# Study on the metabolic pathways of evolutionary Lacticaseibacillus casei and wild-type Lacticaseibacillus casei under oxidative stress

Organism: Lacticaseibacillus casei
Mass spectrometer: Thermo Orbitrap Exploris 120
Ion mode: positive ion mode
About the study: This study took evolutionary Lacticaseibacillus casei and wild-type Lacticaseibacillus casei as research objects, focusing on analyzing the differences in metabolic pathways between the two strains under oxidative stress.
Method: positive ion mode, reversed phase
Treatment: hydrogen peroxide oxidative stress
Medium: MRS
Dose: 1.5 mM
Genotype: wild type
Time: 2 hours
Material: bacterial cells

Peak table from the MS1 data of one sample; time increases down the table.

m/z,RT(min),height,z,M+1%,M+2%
486.258,2.86,2.5e6,-,-,-
385.178,2.86,2.4e6,-,-,-
499.215,2.87,7.0e6,1,22,-
304.150,2.87,6.0e6,1,15,-
618.797,2.87,4.2e6,2,69,-
534.240,2.87,2.7e6,-,-,-
540.280,2.87,2.5e6,-,-,-
486.239,2.87,2.5e6,3,81,-
537.279,2.87,2.4e6,-,-,-
465.238,2.87,9.1e6,2,48,-
639.311,2.87,3.3e6,1,40,-
425.730,2.87,1.9e6,-,-,-
343.198,2.88,8.5e6,1,19,-
286.176,2.88,4.8e6,-,-,-
459.245,2.88,3.7e6,1,23,-
405.212,2.88,3.6e6,2,41,-
262.152,2.88,2.9e6,3,37,-
487.252,2.88,7.7e6,1,21,-
584.304,2.88,5.7e6,1,30,-
515.246,2.88,4.0e6,-,-,-
333.172,2.88,2.7e6,-,-,-
569.759,2.88,2.4e6,2,57,-
463.749,2.88,2.3e6,-,-,-
892.464,2.88,2.1e6,-,-,-
475.246,2.88,2.0e6,-,-,-
504.249,2.89,1.2e7,2,55,-
526.263,2.89,1.1e7,1,30,-
276.156,2.89,8.4e6,1,14,-
582.289,2.89,7.3e6,1,34,-
489.225,2.89,4.9e6,-,-,-
244.129,2.89,3.2e6,-,-,-
442.193,2.89,2.9e6,2,41,-
388.219,2.89,2.8e6,-,-,-
507.232,2.89,2.0e6,2,45,-
472.227,2.89,1.3e7,1,17,-
408.198,2.89,5.1e6,2,37,-
570.289,2.89,4.8e6,1,27,-
228.134,2.89,4.7e6,-,-,-
584.339,2.89,4.5e6,1,28,-
348.177,2.89,4.0e6,-,-,-
